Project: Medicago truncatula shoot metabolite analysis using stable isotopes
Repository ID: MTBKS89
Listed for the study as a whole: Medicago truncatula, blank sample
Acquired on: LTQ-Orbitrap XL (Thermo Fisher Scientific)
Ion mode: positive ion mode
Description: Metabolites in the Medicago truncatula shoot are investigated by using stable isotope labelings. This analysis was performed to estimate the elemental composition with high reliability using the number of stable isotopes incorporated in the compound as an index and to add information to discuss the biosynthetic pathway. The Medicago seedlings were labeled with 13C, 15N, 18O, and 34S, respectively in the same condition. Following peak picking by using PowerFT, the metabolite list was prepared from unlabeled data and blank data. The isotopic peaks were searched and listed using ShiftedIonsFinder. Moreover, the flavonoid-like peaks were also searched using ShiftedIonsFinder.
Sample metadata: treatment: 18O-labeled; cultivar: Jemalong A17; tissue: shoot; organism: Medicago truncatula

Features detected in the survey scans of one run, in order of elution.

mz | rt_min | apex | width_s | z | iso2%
665.392 | 25.84 | 1.7e5 | 14 | 1 | -
484.351 | 25.84 | 1.6e5 | 12 | - | -
811.462 | 25.88 | 5.4e5 | 14 | 1 | -
679.420 | 25.88 | 4.5e5 | 12 | 1 | -
943.505 | 25.88 | 4.4e5 | 14 | 1 | 17
1099.545 | 25.88 | 4.2e5 | 19 | 1 | -
825.453 | 25.88 | 4.0e5 | 14 | 1 | -
122.840 | 25.88 | 3.7e5 | 14 | - | -
813.428 | 25.88 | 3.7e5 | 12 | 1 | -
441.161 | 25.88 | 2.9e5 | 12 | 1 | -
665.404 | 25.88 | 2.9e5 | 12 | - | -
573.203 | 25.88 | 2.9e5 | 14 | 1 | -
279.108 | 25.88 | 2.4e5 | 14 | 1 | -
941.501 | 25.88 | 2.2e5 | 17 | 1 | -
122.952 | 25.88 | 1.9e5 | 12 | - | -
1124.031 | 25.88 | 1.9e5 | 14 | 2 | -
463.333 | 25.88 | 1.8e5 | 14 | - | -
823.449 | 25.88 | 1.7e5 | 14 | 1 | -
122.617 | 25.88 | 1.7e5 | 14 | - | -
1113.509 | 25.88 | 1.7e5 | 14 | 1 | -
953.501 | 25.88 | 1.5e5 | 12 | - | -
1097.541 | 25.88 | 1.5e5 | 17 | 1 | -
411.150 | 25.88 | 1.5e5 | 12 | - | -
1123.029 | 25.88 | 1.3e5 | 12 | - | -
1125.571 | 25.88 | 1.2e5 | 14 | 1 | -
929.475 | 25.88 | 1.1e5 | 12 | 1 | -
1117.515 | 25.88 | 1.1e5 | 12 | 2 | -
678.419 | 25.88 | 1.1e5 | 14 | - | -
124.732 | 25.88 | 1.1e5 | 14 | - | -
619.381 | 25.88 | 1.1e5 | 21 | - | -
939.497 | 25.88 | 1.0e5 | 19 | 1 | -
1117.575 | 25.88 | 1.0e5 | 22 | - | -
651.375 | 25.88 | 1.0e5 | 14 | 1 | -
615.390 | 25.88 | 9.6e4 | 10 | - | -
565.241 | 25.92 | 5.9e5 | 14 | 2 | -
1118.576 | 25.92 | 4.0e5 | 19 | 1 | -
1126.538 | 25.92 | 1.9e5 | 19 | - | -
570.252 | 25.96 | 3.2e5 | 19 | 2 | -
471.233 | 25.96 | 3.0e5 | 12 | - | -
488.259 | 25.96 | 2.2e5 | 10 | - | -
493.215 | 25.96 | 1.7e5 | 12 | - | -
569.250 | 25.96 | 1.7e5 | 19 | 2 | -
459.211 | 25.96 | 1.2e5 | 12 | - | -
442.265 | 25.96 | 1.2e5 | 10 | - | -
1121.525 | 25.96 | 1.2e5 | 17 | - | -
990.491 | 26.00 | 4.7e5 | 10 | - | -
973.465 | 26.00 | 3.4e5 | 10 | 1 | -
695.364 | 26.00 | 3.3e5 | 10 | - | -
841.423 | 26.00 | 2.6e5 | 10 | 1 | -
995.447 | 26.00 | 1.9e5 | 10 | - | -
1116.572 | 26.00 | 1.9e5 | 19 | - | -
506.210 | 26.00 | 1.2e5 | 10 | - | -
987.495 | 26.00 | 9.4e4 | 10 | - | -
632.246 | 26.04 | 1.4e5 | 10 | - | -
445.168 | 26.04 | 1.1e5 | 10 | - | -
771.166 | 26.08 | 2.6e5 | 10 | 1 | -
679.308 | 26.08 | 2.3e5 | 10 | - | -
615.220 | 26.08 | 9.9e4 | 12 | - | -
653.285 | 26.12 | 1.4e5 | 12 | 1 | -
513.347 | 26.16 | 6.4e5 | 9 | 1 | -
995.498 | 26.16 | 6.3e5 | 12 | 1 | -
529.354 | 26.16 | 5.2e5 | 9 | 1 | -
967.503 | 26.16 | 4.6e5 | 9 | 1 | -
695.415 | 26.16 | 4.3e5 | 12 | 1 | -
481.344 | 26.16 | 4.2e5 | 9 | 1 | -
506.235 | 26.16 | 4.2e5 | 12 | 2 | -
809.458 | 26.16 | 4.1e5 | 9 | 1 | -
665.404 | 26.16 | 4.0e5 | 9 | 1 | -
108.169 | 26.16 | 3.9e5 | 9 | - | -
993.493 | 26.16 | 3.9e5 | 12 | 1 | -
677.416 | 26.16 | 3.9e5 | 12 | 1 | -
825.453 | 26.16 | 3.7e5 | 9 | 1 | -
441.161 | 26.16 | 3.6e5 | 12 | 1 | -
463.333 | 26.16 | 3.4e5 | 9 | 1 | -
526.748 | 26.16 | 3.3e5 | 12 | 2 | -
511.343 | 26.16 | 3.0e5 | 12 | 1 | -
991.489 | 26.16 | 3.0e5 | 9 | 1 | -
986.534 | 26.16 | 2.7e5 | 12 | 1 | -
185.115 | 26.16 | 2.6e5 | 12 | - | -
837.465 | 26.16 | 2.5e5 | 9 | 1 | -
1057.468 | 26.16 | 2.4e5 | 12 | 1 | -
663.400 | 26.16 | 2.1e5 | 9 | 1 | -
797.433 | 26.16 | 2.1e5 | 9 | - | -
693.411 | 26.16 | 2.1e5 | 12 | 1 | -
525.746 | 26.16 | 2.0e5 | 12 | 2 | -
108.280 | 26.16 | 1.9e5 | 9 | - | -
505.233 | 26.16 | 1.9e5 | 12 | 2 | -
807.454 | 26.16 | 1.7e5 | 9 | 1 | -
527.349 | 26.16 | 1.7e5 | 14 | 1 | -
107.946 | 26.16 | 1.7e5 | 9 | - | -
675.411 | 26.16 | 1.7e5 | 9 | 1 | -
813.428 | 26.16 | 1.6e5 | 12 | - | -
953.501 | 26.16 | 1.6e5 | 9 | 1 | -
107.070 | 26.16 | 1.6e5 | 14 | - | -
992.991 | 26.16 | 1.6e5 | 9 | - | -
479.340 | 26.16 | 1.5e5 | 9 | - | -
461.329 | 26.16 | 1.4e5 | 9 | 1 | -
965.499 | 26.16 | 1.3e5 | 12 | 1 | -
615.390 | 26.16 | 1.2e5 | 9 | 1 | -
509.339 | 26.16 | 1.2e5 | 12 | 1 | -
